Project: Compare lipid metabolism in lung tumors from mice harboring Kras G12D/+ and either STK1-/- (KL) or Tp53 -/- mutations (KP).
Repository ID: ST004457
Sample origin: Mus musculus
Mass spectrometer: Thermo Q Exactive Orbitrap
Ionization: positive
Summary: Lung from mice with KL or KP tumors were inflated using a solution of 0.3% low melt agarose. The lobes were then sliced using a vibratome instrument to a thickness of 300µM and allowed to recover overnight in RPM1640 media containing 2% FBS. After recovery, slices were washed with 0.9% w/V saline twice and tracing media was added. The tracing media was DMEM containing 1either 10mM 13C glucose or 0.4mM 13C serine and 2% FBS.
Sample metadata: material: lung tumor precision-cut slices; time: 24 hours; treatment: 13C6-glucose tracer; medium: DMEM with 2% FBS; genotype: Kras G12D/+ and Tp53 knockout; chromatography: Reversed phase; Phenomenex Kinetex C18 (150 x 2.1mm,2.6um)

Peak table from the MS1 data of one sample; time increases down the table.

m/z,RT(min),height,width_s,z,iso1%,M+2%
1465.085,11.39,8.7e5,4,-,-,-
811.530,11.39,8.6e5,11,-,-,-
923.639,11.39,8.6e5,6,1,83,-
772.548,11.39,8.3e5,11,1,76,-
750.564,11.40,8.1e6,6,1,47,16
987.523,11.40,7.7e6,5,1,62,24
935.623,11.40,4.4e6,7,1,56,-
712.491,11.40,2.5e6,5,1,46,-
691.501,11.40,1.9e6,5,1,34,-
926.808,11.40,1.8e6,20,-,-,-
594.545,11.40,1.6e6,6,-,-,-
1626.085,11.40,8.5e5,7,-,-,-
768.582,11.41,2.6e6,9,-,-,-
591.534,11.41,2.3e6,7,1,44,-
752.519,11.41,2.0e6,10,1,51,-
667.537,11.41,1.3e6,6,-,-,-
668.542,11.41,1.2e6,5,1,47,-
983.623,11.42,6.8e6,5,1,63,-
924.801,11.42,6.6e6,25,-,-,-
785.606,11.42,4.3e6,5,1,45,12
688.491,11.42,3.8e6,7,1,41,-
925.617,11.42,1.1e6,4,1,55,-
850.559,11.42,8.9e5,9,1,58,-
838.798,11.42,8.0e5,9,-,-,-
902.808,11.42,3.6e6,28,-,-,-
977.634,11.42,2.7e6,5,1,68,24
895.601,11.42,1.7e6,6,-,-,-
931.842,11.42,1.5e6,26,-,-,-
862.785,11.42,1.0e6,18,-,-,-
534.488,11.42,9.8e5,4,-,-,-
531.462,11.42,9.3e5,32,-,-,-
892.590,11.43,6.5e6,6,1,51,31
781.572,11.43,3.8e6,13,-,-,-
784.584,11.43,2.5e6,5,1,48,-
907.637,11.43,2.3e6,5,1,49,-
901.618,11.43,2.0e6,5,1,62,-
834.785,11.43,2.0e6,13,-,-,-
754.576,11.43,1.6e6,3,-,-,-
912.566,11.43,1.3e6,6,-,-,-
898.610,11.43,9.2e5,5,-,-,-
821.613,11.43,9.0e5,5,-,-,-
752.727,11.43,8.2e5,18,-,-,-
646.582,11.44,2.8e6,5,1,49,-
836.792,11.44,1.6e6,10,-,-,-
738.543,11.44,1.1e6,4,-,-,-
823.620,11.44,8.0e5,4,-,-,-
815.593,11.44,7.9e5,10,1,71,72
746.533,11.45,6.0e6,7,1,38,-
925.806,11.45,4.4e6,26,-,-,-
516.426,11.45,3.0e6,4,1,35,-
985.637,11.45,2.7e6,5,1,47,-
777.547,11.45,2.4e6,8,-,-,-
1255.788,11.45,1.6e6,4,1,69,-
674.319,11.45,1.6e6,4,-,-,-
858.754,11.45,1.6e6,9,1,67,-
973.638,11.45,9.2e5,8,-,-,-
672.541,11.45,8.5e5,4,-,-,-
839.801,11.45,8.3e5,12,1,75,-
902.787,11.45,8.3e5,16,-,-,-
842.812,11.45,8.0e5,6,-,-,-
835.621,11.46,2.7e6,4,1,50,-
691.574,11.46,2.1e6,4,1,31,-
742.537,11.46,1.7e6,5,1,50,-
729.575,11.46,1.1e6,5,-,-,-
564.429,11.46,1.1e6,4,-,-,-
862.766,11.46,8.4e5,14,-,-,-
765.516,11.47,2.6e6,5,1,50,-
897.584,11.47,1.3e6,5,-,-,-
818.591,11.47,1.2e6,7,1,57,-
826.559,11.47,1.1e6,14,-,-,-
540.498,11.47,8.4e5,5,-,-,-
776.543,11.48,5.7e6,8,-,-,-
762.506,11.48,4.6e6,6,1,49,15
841.568,11.48,1.8e6,6,1,59,-
841.808,11.48,8.2e5,12,-,-,-
748.549,11.49,2.9e6,8,1,43,-
688.528,11.49,2.7e6,9,1,52,-
589.556,11.49,1.2e6,7,-,-,-
637.556,11.49,1.2e6,5,1,44,-
831.590,11.49,1.0e6,4,-,-,-
849.585,11.49,1.0e6,7,-,-,-
878.569,11.49,6.6e6,5,1,58,15
961.635,11.49,3.2e6,7,1,59,23
881.578,11.49,2.6e6,4,1,50,-
641.550,11.49,1.7e6,5,1,47,-
1512.097,11.49,1.2e6,3,-,-,-
639.571,11.49,7.9e5,5,-,-,-
873.584,11.50,2.8e6,5,1,63,-
636.497,11.50,2.1e6,4,-,-,-
918.606,11.50,1.2e6,3,-,-,-
864.639,11.50,1.1e6,5,-,-,-
1565.118,11.50,1.1e6,5,1,69,108
1563.113,11.50,8.7e5,17,-,-,-
1486.130,11.51,4.6e6,4,1,73,40
681.523,11.51,3.9e6,5,1,35,-
613.555,11.51,3.1e6,5,1,47,-
1433.104,11.51,2.8e6,3,1,80,47
723.640,11.51,1.4e6,5,1,55,110
779.589,11.51,1.1e6,7,-,-,-
709.593,11.52,8.3e6,4,1,48,-
1483.121,11.52,3.9e6,5,1,97,47
1511.136,11.52,3.6e6,4,1,90,58
1593.143,11.52,9.5e5,5,-,-,-
1568.134,11.52,9.4e5,6,-,-,-
741.530,11.52,9.2e5,4,-,-,-
717.620,11.53,8.0e6,5,1,38,39
953.633,11.53,7.3e6,5,1,47,27
714.506,11.53,6.4e6,7,1,51,-
657.235,11.53,3.7e6,14,1,44,-
1265.846,11.53,1.6e6,4,-,-,-
742.519,11.53,1.3e6,8,-,-,-
870.600,11.53,1.2e6,5,-,-,-
727.653,11.53,1.1e6,5,-,-,-
850.559,11.53,9.3e5,4,-,-,-
1419.184,11.53,8.9e5,2,-,-,-
582.544,11.54,3.8e6,4,1,48,-
961.540,11.54,3.1e6,4,2,84,-
717.514,11.54,2.6e6,5,1,26,-
1564.114,11.54,1.3e6,7,-,-,-
721.632,11.54,1.3e6,4,-,-,-
1557.135,11.54,1.3e6,3,1,83,-
774.595,11.54,1.3e6,4,-,-,-
712.526,11.54,1.2e6,4,-,-,-
639.506,11.54,1.1e6,5,1,66,66
776.580,11.54,9.2e5,6,-,-,-
729.660,11.54,8.0e5,3,-,-,-
857.579,11.55,8.7e6,5,1,45,17
865.579,11.55,4.3e6,4,1,40,-
882.606,11.55,2.9e6,5,1,71,-
1430.176,11.55,2.3e6,4,1,72,92
579.535,11.55,1.9e6,8,-,-,-
1560.100,11.55,1.3e6,6,-,-,-
733.584,11.55,1.0e6,6,-,-,-
1536.146,11.55,7.9e5,3,-,-,-
661.527,11.56,6.0e6,5,1,36,14
1466.098,11.56,4.3e6,7,1,67,59
792.554,11.56,3.6e6,4,1,39,-
885.616,11.56,1.7e6,7,1,48,-
682.562,11.56,1.6e6,5,-,-,-
817.568,11.56,1.5e6,5,-,-,-
1476.131,11.56,1.4e6,3,1,92,67
1533.135,11.56,1.2e6,4,-,-,-
895.628,11.56,1.2e6,4,-,-,-
1496.121,11.56,8.6e5,3,-,-,-
688.582,11.56,4.5e6,5,1,33,-
795.562,11.56,2.8e6,3,-,-,-
868.590,11.56,2.2e6,6,-,-,-
691.547,11.56,1.8e6,14,-,-,-
520.509,11.56,1.5e6,5,-,-,-
795.604,11.56,1.3e6,5,-,-,-
810.601,11.56,1.2e6,5,-,-,-
1547.139,11.56,8.3e5,5,1,64,-
1499.129,11.56,8.0e5,3,-,-,-
700.574,11.57,4.1e6,5,1,51,19
731.529,11.57,1.8e6,8,-,-,-
765.585,11.57,1.5e6,7,-,-,-
1470.110,11.57,1.3e6,6,-,-,-
769.597,11.57,1.2e6,15,-,-,-
1472.119,11.57,1.1e6,4,1,97,-
1561.102,11.57,1.0e6,4,1,56,-
1545.132,11.57,1.0e6,7,-,-,-
1501.142,11.57,8.7e5,8,-,-,-
1462.084,11.58,3.1e6,6,1,109,-
521.512,11.58,1.5e6,5,-,-,-
793.597,11.58,1.5e6,7,-,-,-
1436.068,11.58,1.2e6,8,1,87,-
812.523,11.58,1.1e6,4,-,-,-
683.564,11.58,9.6e5,5,-,-,-
1489.099,11.59,3.9e6,10,1,85,-
1486.084,11.59,3.5e6,5,1,119,-
1539.110,11.59,3.4e6,5,1,82,-
1445.180,11.59,3.4e6,5,1,83,77
1536.100,11.59,3.0e6,5,1,82,-
816.565,11.59,2.4e6,8,-,-,-
1003.650,11.59,1.9e6,5,1,61,-
728.519,11.60,7.0e6,7,1,45,-
658.576,11.60,5.0e6,7,1,46,43
933.626,11.60,3.7e6,5,-,-,-
918.605,11.60,2.5e6,6,1,54,-
512.197,11.60,1.9e6,18,1,35,-
737.550,11.60,1.2e6,4,-,-,-
732.532,11.60,1.2e6,3,-,-,-
764.543,11.60,1.2e6,7,-,-,-
1477.097,11.60,1.0e6,7,1,79,-
771.604,11.61,9.7e5,8,-,-,-
655.566,11.62,8.3e6,6,1,48,36
1496.089,11.62,5.0e6,5,1,85,42
915.596,11.62,3.9e6,5,1,61,31
1444.176,11.62,3.2e6,5,-,-,-
935.632,11.62,3.0e6,7,-,-,-
1775.020,11.62,1.1e6,6,-,-,-
778.567,11.62,8.1e5,5,-,-,-
889.017,11.62,8.0e5,3,-,-,-
1525.142,11.62,7.9e5,5,-,-,-
932.622,11.63,5.3e6,7,-,-,-
741.516,11.63,3.3e6,4,-,-,-
1512.101,11.63,2.6e6,5,1,106,-
934.629,11.63,1.6e6,8,-,-,-
1453.095,11.63,1.3e6,5,1,70,-
1263.829,11.63,1.3e6,8,-,-,-
1527.152,11.63,1.3e6,4,-,-,-
667.501,11.63,1.1e6,7,-,-,-
1451.087,11.63,9.5e5,4,-,-,-
1602.094,11.63,9.4e5,3,-,-,-
1456.103,11.63,8.2e5,5,-,-,-
1504.115,11.63,8.1e5,3,-,-,-
768.553,11.63,8.6e6,6,1,50,21
771.563,11.63,6.8e6,6,1,46,18
800.610,11.63,2.1e6,5,-,-,-
864.574,11.63,1.1e6,7,-,-,-
767.590,11.63,8.6e5,9,-,-,-
788.522,11.64,6.8e6,5,1,58,-
720.496,11.64,3.3e6,5,1,40,-
814.984,11.64,2.1e6,4,2,85,-
1509.133,11.64,1.6e6,5,1,53,-
972.734,11.64,1.6e6,7,-,-,-
676.529,11.64,1.0e6,4,-,-,-
938.642,11.64,9.1e5,6,-,-,-
1605.114,11.64,8.3e5,5,-,-,-
630.544,11.64,8.0e5,9,-,-,-
1491.110,11.65,6.9e6,5,1,83,-
608.560,11.65,6.8e6,9,1,47,27
738.542,11.65,5.3e6,5,1,33,-
1488.100,11.65,3.6e6,6,-,-,-
1494.121,11.65,3.5e6,5,1,63,-
794.590,11.65,3.4e6,6,1,37,-
664.491,11.65,1.8e6,6,1,54,-
888.013,11.65,1.8e6,6,2,129,-
777.564,11.65,1.7e6,6,-,-,-
1450.085,11.65,1.1e6,5,-,-,-
1502.148,11.65,1.1e6,7,1,101,-
536.166,11.65,1.1e6,4,-,-,-
1591.140,11.65,1.0e6,8,1,66,-
801.595,11.65,9.4e5,5,-,-,-
1580.111,11.66,6.9e6,5,1,90,54
736.584,11.66,5.4e6,3,-,-,-
690.544,11.66,4.2e6,5,-,-,-
641.303,11.66,2.3e6,4,-,-,-
678.544,11.66,1.3e6,6,1,69,-
1565.130,11.66,8.9e5,5,-,-,-
714.543,11.67,3.7e6,7,-,-,-
880.586,11.67,1.5e6,4,1,85,-
633.573,11.67,1.2e6,4,-,-,-
894.605,11.67,1.2e6,4,-,-,-
802.598,11.67,1.1e6,9,1,63,108
1568.141,11.67,1.0e6,5,-,-,-
801.614,11.67,8.4e5,4,-,-,-
767.532,11.68,4.6e6,5,-,-,-
818.570,11.68,1.7e6,4,-,-,-
774.564,11.68,1.3e6,3,-,-,-
542.541,11.68,1.2e6,2,-,-,-
1628.962,11.68,1.1e6,5,1,83,-
631.566,11.69,3.7e6,6,1,46,-
634.576,11.69,2.0e6,5,1,46,31
908.622,11.69,1.9e6,5,1,50,-
672.496,11.69,1.5e6,6,-,-,-
766.529,11.69,1.4e6,4,-,-,-
524.531,11.69,1.4e6,4,-,-,-
798.601,11.69,1.0e6,3,-,-,-
860.805,11.69,8.4e5,9,-,-,-
605.518,11.69,7.9e5,7,-,-,-
740.558,11.69,8.3e6,6,1,46,10
536.503,11.69,6.6e6,6,1,33,9
1519.131,11.69,4.8e6,5,1,82,-
744.535,11.69,1.8e6,5,-,-,-
715.547,11.69,1.4e6,6,-,-,-
788.559,11.69,1.3e6,7,-,-,-
805.608,11.69,1.2e6,8,-,-,-
1545.139,11.69,1.1e6,2,-,-,-
1573.126,11.69,8.6e5,6,-,-,-
759.644,11.70,7.0e6,7,1,52,70
796.579,11.70,1.3e6,7,-,-,-
770.510,11.70,1.2e6,7,-,-,-
911.631,11.70,9.8e5,4,-,-,-
765.665,11.70,8.1e5,3,-,-,-
841.578,11.71,6.4e6,12,1,34,-
716.558,11.71,5.3e6,9,-,-,-
891.595,11.71,1.6e6,5,-,-,-
1466.181,11.71,9.7e5,3,-,-,-
859.758,11.71,7.9e5,7,-,-,-
1529.125,11.71,7.9e5,5,1,114,-
763.658,11.72,1.9e6,7,-,-,-
1435.121,11.72,1.9e6,4,1,86,-
798.584,11.72,1.2e6,15,-,-,-
1546.097,11.72,1.2e6,3,1,69,-
844.587,11.72,1.0e6,13,-,-,-
1522.104,11.73,8.1e6,5,1,81,49
1437.136,11.74,6.7e6,6,1,81,43
754.626,11.74,6.3e6,6,-,-,-
757.542,11.74,4.2e6,4,1,31,-
698.513,11.74,3.4e6,7,1,46,-
837.597,11.74,2.1e6,12,1,53,-
797.579,11.75,3.1e6,8,-,-,-
859.595,11.75,2.4e6,8,-,-,-
728.576,11.75,1.3e6,5,-,-,-
1572.119,11.75,1.2e6,4,-,-,-
856.584,11.76,4.4e6,7,-,-,-
971.788,11.76,2.7e6,6,-,-,-
1425.064,11.76,2.1e6,4,1,49,-
1574.128,11.76,9.1e5,3,-,-,-
867.816,11.76,9.0e5,5,-,-,-
713.618,11.76,2.0e6,4,-,-,-
1422.053,11.76,1.7e6,5,1,112,59
929.836,11.76,1.6e6,6,-,-,-
702.544,11.76,1.5e6,8,-,-,-
719.638,11.76,1.3e6,4,-,-,-
835.788,11.77,5.0e6,12,-,-,-
924.802,11.77,4.6e6,12,1,77,24
923.780,11.77,3.6e6,5,-,-,-
937.638,11.77,2.0e6,5,-,-,-
838.799,11.77,1.8e6,5,-,-,-
702.546,11.77,1.8e6,3,-,-,-
858.754,11.77,1.6e6,7,-,-,-
762.600,11.77,1.4e6,3,1,75,-
860.805,11.77,1.1e6,4,-,-,-
944.769,11.77,1.1e6,8,-,-,-
825.693,11.77,8.1e5,3,-,-,-
831.775,11.78,7.3e6,12,1,79,79
693.516,11.78,6.5e6,6,1,35,-
822.600,11.78,3.8e6,5,1,57,-
816.574,11.78,2.3e6,6,-,-,-
715.623,11.78,2.2e6,5,1,59,86
843.815,11.78,1.6e6,9,1,60,71
950.817,11.78,1.5e6,5,1,64,-
575.503,11.78,9.6e5,6,-,-,-
770.570,11.79,5.1e6,7,-,-,-
773.579,11.79,4.9e6,7,1,44,-
686.556,11.79,1.7e6,3,-,-,-
549.488,11.79,1.6e6,4,-,-,-
931.842,11.79,1.5e6,7,-,-,-
812.675,11.79,1.5e6,6,-,-,-
860.598,11.79,1.3e6,10,-,-,-
701.543,11.79,1.0e6,3,-,-,-
827.762,11.80,6.1e6,12,1,69,104
837.795,11.80,2.9e6,7,-,-,-
906.791,11.80,2.7e6,4,1,66,-
689.566,11.80,2.6e6,3,-,-,-
836.792,11.80,2.5e6,8,-,-,-
870.754,11.80,2.4e6,7,-,-,-
928.832,11.80,2.2e6,6,-,-,-
843.584,11.80,2.2e6,7,-,-,-
745.557,11.80,1.9e6,4,-,-,-
861.764,11.80,1.7e6,9,-,-,-
839.801,11.80,1.5e6,6,1,74,-
849.764,11.80,1.1e6,6,-,-,-
828.703,11.80,9.7e5,3,-,-,-
578.513,11.80,9.1e5,12,-,-,-
946.786,11.81,4.5e6,6,1,65,32
873.764,11.81,2.9e6,5,-,-,-
973.795,11.81,2.9e6,7,1,50,-
794.590,11.81,2.8e6,6,1,35,-
970.785,11.81,2.7e6,11,-,-,-
921.773,11.81,2.6e6,6,-,-,-
949.795,11.81,2.2e6,7,-,-,-
714.619,11.81,1.8e6,7,-,-,-
841.808,11.81,1.8e6,8,-,-,-
1512.101,11.81,1.3e6,3,1,98,-
827.616,11.81,1.0e6,3,-,-,-
814.595,11.82,8.2e6,4,-,-,-
742.573,11.82,2.8e6,4,-,-,-
704.558,11.82,1.9e6,9,-,-,-
831.559,11.82,1.9e6,3,-,-,-
859.757,11.82,1.3e6,3,-,-,-
769.556,11.82,1.2e6,3,-,-,-
1597.124,11.82,1.1e6,2,-,-,-
554.514,11.82,9.6e5,4,-,-,-
823.626,11.83,7.7e6,4,1,38,25
828.551,11.83,4.8e6,4,1,66,-
1455.109,11.83,2.3e6,4,1,71,-
506.493,11.83,1.2e6,3,-,-,-
814.574,11.83,3.0e6,3,1,39,-
776.561,11.83,1.5e6,6,-,-,-
1571.088,11.83,1.1e6,4,-,-,-
1502.158,11.83,8.8e5,2,1,98,-
520.508,11.83,8.4e5,6,-,-,-
1529.118,11.84,3.3e6,6,1,65,37
1573.092,11.84,2.1e6,3,-,-,-
1496.068,11.84,1.3e6,3,1,120,-
731.590,11.85,3.7e6,5,-,-,-
1549.092,11.85,3.6e6,5,1,83,-
728.580,11.85,2.3e6,6,-,-,-
737.610,11.85,2.0e6,6,-,-,-
734.600,11.85,1.9e6,6,-,-,-
773.551,11.85,1.6e6,6,1,69,103
772.548,11.85,1.3e6,5,-,-,-
1598.167,11.85,1.1e6,3,-,-,-
1488.097,11.85,1.1e6,3,1,75,-
739.617,11.85,1.0e6,4,-,-,-
1504.163,11.85,1.0e6,7,1,114,-
1505.125,11.86,6.6e6,4,1,79,-
1480.117,11.86,3.3e6,6,-,-,-
727.577,11.86,2.4e6,4,-,-,-
777.565,11.86,2.2e6,5,1,60,90
1546.085,11.86,1.9e6,5,-,-,-
1601.177,11.86,1.8e6,3,1,107,-
781.579,11.86,1.5e6,4,-,-,-
1509.137,11.86,1.3e6,6,-,-,-
734.511,11.86,1.1e6,6,-,-,-
804.551,11.87,4.6e6,6,1,53,-
1584.199,11.87,1.4e6,6,-,-,-
